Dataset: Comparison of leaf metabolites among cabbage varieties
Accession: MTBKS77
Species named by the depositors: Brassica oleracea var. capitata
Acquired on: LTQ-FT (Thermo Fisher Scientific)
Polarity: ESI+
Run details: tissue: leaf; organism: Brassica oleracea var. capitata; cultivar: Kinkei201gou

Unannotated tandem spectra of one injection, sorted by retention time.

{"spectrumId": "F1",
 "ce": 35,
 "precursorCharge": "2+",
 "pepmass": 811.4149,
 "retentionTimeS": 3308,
 "ions": [[666.2203, 11.9], [679.7463, 16.6], [680.4695, 43.2], [722.8234, 13.8], [736.7252, 100.0], [737.4682, 33.9], [788.5298, 14.9], [793.4346, 6.5], [1065.4764, 5.4], [1066.4989, 4.6], [1164.4891, 8.9], [1165.5735, 15.6], [1166.6743, 5.2], [1222.6210, 9.5]]}

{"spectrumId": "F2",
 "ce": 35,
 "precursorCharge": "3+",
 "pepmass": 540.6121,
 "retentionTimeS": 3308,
 "ions": [[339.4305, 26.5], [416.4511, 29.7], [440.2806, 5.7], [472.8736, 18.6], [495.3814, 22.6], [512.2199, 35.4], [519.3917, 25.3], [520.5156, 8.9], [526.8148, 7.6], [673.0200, 79.7], [680.4136, 38.4], [681.2715, 10.9], [736.5023, 100.0]]}

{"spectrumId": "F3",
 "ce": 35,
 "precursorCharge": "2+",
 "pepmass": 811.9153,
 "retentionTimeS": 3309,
 "ions": [[666.4966, 9.4], [680.2631, 35.6], [681.0451, 12.6], [722.8613, 10.2], [736.9612, 100.0], [737.9111, 7.8], [788.3498, 13.1], [789.0508, 7.8], [802.1744, 6.4], [1066.4875, 6.6], [1164.5381, 6.2], [1165.5652, 14.7], [1166.5789, 5.8], [1222.6487, 5.2]]}

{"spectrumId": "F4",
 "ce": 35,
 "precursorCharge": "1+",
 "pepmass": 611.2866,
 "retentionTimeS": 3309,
 "ions": [[195.0797, 15.1], [236.1606, 6.7], [366.2740, 12.4], [369.2516, 9.1], [397.2851, 46.6], [398.2889, 97.3], [399.2564, 16.5], [436.2134, 6.7], [437.1717, 14.0], [448.2087, 42.7], [449.2397, 100.0], [450.1902, 18.9], [578.2708, 32.4], [579.2823, 7.3]]}

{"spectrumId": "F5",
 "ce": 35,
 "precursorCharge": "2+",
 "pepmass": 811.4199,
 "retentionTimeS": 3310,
 "ions": [[666.5001, 12.8], [680.2348, 41.8], [680.9999, 18.3], [722.9057, 16.8], [727.8442, 6.3], [736.4033, 32.4], [737.0305, 100.0], [788.4001, 24.2], [793.2307, 6.8], [793.9487, 8.6], [1066.4819, 6.5], [1164.4719, 10.1], [1165.5140, 17.5], [1222.5450, 7.0]]}

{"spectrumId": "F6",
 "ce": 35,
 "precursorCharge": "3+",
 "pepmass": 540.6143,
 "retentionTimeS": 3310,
 "ions": [[287.1020, 15.0], [327.3966, 6.2], [428.4548, 13.9], [464.0993, 18.8], [467.0502, 11.0], [497.8550, 52.9], [510.0519, 6.7], [518.8789, 27.4], [523.3326, 20.4], [566.1771, 51.3], [679.7930, 38.0], [736.3736, 62.3], [737.0562, 100.0], [933.1807, 4.7]]}

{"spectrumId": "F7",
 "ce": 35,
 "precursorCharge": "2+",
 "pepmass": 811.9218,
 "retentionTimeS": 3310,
 "ions": [[666.5640, 13.5], [680.2645, 48.8], [681.0204, 20.4], [722.9887, 16.3], [736.8030, 100.0], [737.5373, 43.2], [788.3081, 17.7], [789.0428, 10.5], [793.6685, 9.9], [802.1660, 7.3], [1066.4600, 8.5], [1165.5544, 18.8], [1166.5696, 7.5], [1222.5939, 7.3]]}

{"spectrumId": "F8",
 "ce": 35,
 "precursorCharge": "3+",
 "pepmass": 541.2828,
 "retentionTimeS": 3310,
 "ions": [[491.5567, 13.5], [510.0040, 13.9], [525.8314, 8.6], [680.2959, 6.8], [736.7362, 100.0], [737.4365, 22.7]]}

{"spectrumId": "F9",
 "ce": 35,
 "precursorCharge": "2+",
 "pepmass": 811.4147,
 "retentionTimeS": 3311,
 "ions": [[666.1982, 16.8], [680.1296, 59.1], [680.9517, 12.8], [722.6719, 13.9], [736.2678, 56.2], [736.9751, 100.0], [788.1695, 23.5], [788.9999, 8.7], [793.4767, 14.2], [1065.4530, 7.6], [1164.4948, 17.2], [1165.5247, 20.1], [1221.5503, 9.9], [1222.6194, 8.6]]}

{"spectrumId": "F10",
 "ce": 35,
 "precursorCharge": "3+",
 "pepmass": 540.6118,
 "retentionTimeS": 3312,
 "ions": [[405.1498, 100.0], [406.1895, 20.3], [441.2687, 12.5], [482.8071, 19.8], [484.2424, 49.2], [489.4189, 94.6], [505.7672, 37.4], [519.0412, 15.9], [522.3132, 20.4], [583.5750, 25.1], [610.0838, 45.0], [644.3264, 18.8], [663.8794, 18.0], [1114.6733, 31.1]]}

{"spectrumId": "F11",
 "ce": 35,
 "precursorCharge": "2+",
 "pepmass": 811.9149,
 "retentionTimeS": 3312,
 "ions": [[666.6262, 9.0], [680.2691, 38.2], [681.0303, 13.0], [722.9900, 11.2], [736.9673, 100.0], [737.9494, 8.5], [788.5392, 19.7], [793.6923, 7.4], [802.1663, 6.6], [1066.4929, 6.3], [1164.5012, 6.8], [1165.5674, 13.7], [1166.5544, 5.3], [1222.5800, 6.1]]}

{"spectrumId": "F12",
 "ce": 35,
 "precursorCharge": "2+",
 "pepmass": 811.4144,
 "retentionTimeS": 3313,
 "ions": [[666.1720, 14.5], [679.7380, 19.7], [680.4908, 40.4], [722.6381, 12.3], [736.6221, 100.0], [737.4565, 21.0], [787.8460, 5.6], [788.5707, 13.6], [793.6639, 6.9], [801.7844, 4.9], [1065.4885, 5.6], [1066.5016, 6.6], [1164.5505, 12.7], [1165.5587, 12.9]]}

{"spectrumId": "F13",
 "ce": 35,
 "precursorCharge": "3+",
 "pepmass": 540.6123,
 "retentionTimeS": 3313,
 "ions": [[324.1321, 16.2], [413.7798, 55.3], [440.2664, 31.7], [475.1879, 44.1], [484.6141, 98.0], [505.6625, 40.5], [512.4199, 12.3], [520.0814, 91.0], [525.1822, 38.5], [626.3459, 21.2], [665.9809, 32.9], [719.7291, 21.8], [736.3322, 100.0], [1158.6595, 15.8]]}

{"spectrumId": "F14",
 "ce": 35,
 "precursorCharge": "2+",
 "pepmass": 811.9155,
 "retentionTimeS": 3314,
 "ions": [[666.6285, 11.5], [680.4326, 61.8], [722.8687, 12.3], [723.6009, 5.8], [736.8016, 100.0], [737.5267, 38.9], [788.5748, 24.0], [793.6498, 10.4], [802.2241, 8.5], [1066.4629, 7.7], [1164.5449, 7.2], [1165.5432, 17.0], [1166.5768, 6.8], [1222.5667, 7.9]]}

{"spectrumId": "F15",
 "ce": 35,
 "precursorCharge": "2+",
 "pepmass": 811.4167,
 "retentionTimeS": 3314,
 "ions": [[666.1756, 15.2], [679.8051, 21.9], [680.4745, 44.8], [722.5008, 6.8], [723.1646, 9.2], [736.6637, 100.0], [737.4691, 22.3], [788.1766, 16.7], [788.9999, 7.2], [793.1264, 5.9], [1065.4456, 6.0], [1066.4777, 5.3], [1164.6034, 12.4], [1165.6143, 13.6]]}

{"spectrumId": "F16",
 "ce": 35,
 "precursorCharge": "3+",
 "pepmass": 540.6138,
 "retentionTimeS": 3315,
 "ions": [[491.3479, 6.2], [509.8188, 6.7], [525.6420, 6.6], [680.1790, 4.1], [736.5601, 100.0]]}

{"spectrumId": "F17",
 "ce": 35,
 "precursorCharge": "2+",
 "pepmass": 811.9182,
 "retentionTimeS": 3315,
 "ions": [[666.4431, 10.8], [680.2477, 31.8], [680.9779, 12.5], [722.7529, 8.7], [723.5086, 6.1], [736.9223, 100.0], [737.9218, 7.8], [788.3411, 11.8], [789.0422, 8.2], [793.6707, 9.9], [802.2172, 6.0], [1165.5935, 13.5], [1166.5820, 6.2], [1222.5481, 6.9]]}

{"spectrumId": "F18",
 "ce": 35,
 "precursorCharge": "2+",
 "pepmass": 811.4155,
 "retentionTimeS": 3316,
 "ions": [[665.8101, 9.5], [666.5412, 12.4], [680.0679, 65.3], [680.9987, 12.8], [722.6526, 17.0], [736.2955, 73.5], [737.0152, 100.0], [787.8026, 9.6], [788.5516, 21.0], [793.3934, 8.3], [1065.4874, 9.8], [1066.4904, 9.2], [1164.5403, 21.4], [1165.5442, 18.9]]}

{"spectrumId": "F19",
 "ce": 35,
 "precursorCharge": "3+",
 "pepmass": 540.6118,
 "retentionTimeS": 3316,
 "ions": [[195.2140, 10.2], [250.2108, 13.0], [305.9127, 33.3], [381.5479, 37.5], [409.6332, 14.6], [438.2969, 16.7], [464.2964, 13.2], [479.9572, 58.3], [512.0334, 31.0], [523.1871, 47.0], [624.0536, 22.5], [643.5666, 100.0], [790.1343, 62.1]]}

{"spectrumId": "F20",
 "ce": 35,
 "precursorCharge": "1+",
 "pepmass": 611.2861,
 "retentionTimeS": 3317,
 "ions": [[195.1686, 11.2], [366.2222, 13.6], [368.2782, 8.3], [369.2586, 8.3], [397.2824, 42.8], [398.2657, 99.0], [399.2302, 16.3], [436.1335, 8.6], [437.1613, 13.3], [448.2306, 41.1], [449.2427, 100.0], [450.2915, 24.1], [578.2557, 32.5], [579.3614, 8.0]]}

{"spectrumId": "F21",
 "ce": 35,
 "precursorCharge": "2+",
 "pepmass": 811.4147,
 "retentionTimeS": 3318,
 "ions": [[666.1690, 13.5], [680.1124, 47.7], [680.9285, 7.8], [722.6621, 11.5], [736.6040, 100.0], [737.4482, 17.9], [788.1394, 20.9], [793.2413, 8.5], [1065.4507, 7.2], [1066.5017, 5.4], [1164.5366, 14.8], [1165.5315, 11.2], [1221.5968, 6.0], [1222.6362, 5.6]]}

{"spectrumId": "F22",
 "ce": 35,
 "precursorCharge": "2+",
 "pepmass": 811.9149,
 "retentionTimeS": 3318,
 "ions": [[666.6162, 12.1], [680.2850, 31.8], [681.0366, 16.6], [722.8021, 8.1], [723.5676, 5.4], [736.9824, 100.0], [737.9797, 10.1], [788.5801, 19.5], [794.1313, 5.1], [802.1717, 6.3], [1066.4688, 4.0], [1164.5317, 6.1], [1165.5828, 15.6], [1166.6613, 5.2]]}

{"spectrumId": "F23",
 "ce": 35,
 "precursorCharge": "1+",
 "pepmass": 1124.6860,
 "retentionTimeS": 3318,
 "ions": [[995.6107, 7.3], [1038.8090, 4.4], [1065.6436, 38.3], [1066.6331, 100.0], [1105.8325, 11.0], [1106.6759, 23.2]]}

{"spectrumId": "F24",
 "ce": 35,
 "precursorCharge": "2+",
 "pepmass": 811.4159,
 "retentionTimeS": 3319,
 "ions": [[666.4816, 15.3], [680.3970, 68.0], [722.8526, 9.9], [728.2285, 5.7], [736.7585, 100.0], [737.3906, 23.4], [738.0632, 5.8], [788.4525, 23.9], [793.5901, 11.4], [794.2732, 7.4], [1066.5693, 6.0], [1164.4955, 9.7], [1165.5660, 17.6], [1222.5623, 10.6]]}

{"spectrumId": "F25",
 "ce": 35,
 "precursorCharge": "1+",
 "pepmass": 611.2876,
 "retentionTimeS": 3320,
 "ions": [[195.1196, 13.7], [366.2774, 11.3], [368.2375, 6.1], [369.1995, 9.5], [397.3153, 42.6], [398.2949, 100.0], [399.2879, 14.5], [436.1813, 7.7], [437.1802, 13.9], [448.2089, 41.9], [449.2078, 98.0], [450.1837, 16.7], [578.2244, 29.3], [579.2429, 6.3]]}

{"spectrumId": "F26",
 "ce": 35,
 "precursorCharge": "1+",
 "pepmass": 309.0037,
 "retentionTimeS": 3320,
 "ions": [[176.1123, 5.2], [201.9964, 12.5], [203.0723, 20.6], [209.1426, 8.1], [210.1016, 9.1], [244.0922, 13.0], [245.0634, 100.0], [246.0881, 14.4], [266.0187, 14.6], [266.9753, 44.4], [280.2141, 19.6], [281.0511, 96.7]]}

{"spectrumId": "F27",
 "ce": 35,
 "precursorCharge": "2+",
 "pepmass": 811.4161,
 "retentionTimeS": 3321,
 "ions": [[666.1320, 10.5], [679.8416, 25.2], [680.5023, 27.8], [722.6938, 11.3], [736.5991, 100.0], [737.4127, 15.6], [788.1462, 17.2], [793.6520, 6.5], [801.7593, 5.9], [1065.5127, 7.7], [1164.5560, 13.3], [1165.5659, 9.4], [1221.5583, 5.4], [1222.5344, 4.8]]}

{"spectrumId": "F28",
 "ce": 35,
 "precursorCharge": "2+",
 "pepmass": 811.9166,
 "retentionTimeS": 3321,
 "ions": [[666.2566, 9.8], [679.9919, 13.8], [680.6132, 32.5], [681.4026, 5.7], [722.8477, 9.5], [736.9788, 100.0], [737.9442, 10.6], [788.5615, 19.0], [794.1978, 7.9], [802.2486, 7.8], [1066.4811, 5.2], [1165.5656, 12.9], [1166.5134, 5.2], [1222.6582, 5.8]]}

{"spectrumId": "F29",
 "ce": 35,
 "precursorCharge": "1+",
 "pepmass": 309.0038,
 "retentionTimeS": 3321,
 "ions": [[174.9307, 7.1], [176.0258, 4.4], [202.0090, 16.8], [202.9889, 20.5], [209.0682, 9.8], [210.1691, 10.9], [243.9929, 31.5], [245.0244, 90.5], [246.1593, 14.8], [265.9189, 21.4], [266.9207, 40.0], [280.0026, 33.8], [281.0355, 100.0]]}

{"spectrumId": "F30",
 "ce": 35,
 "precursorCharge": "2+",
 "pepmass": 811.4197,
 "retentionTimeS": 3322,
 "ions": [[666.2197, 8.9], [680.2070, 43.2], [680.9147, 10.0], [722.8072, 10.2], [736.9456, 100.0], [737.8845, 9.8], [788.5381, 23.1], [793.6263, 8.1], [1066.5398, 7.2], [1164.5098, 5.1], [1165.5359, 18.7], [1222.6655, 4.6]]}
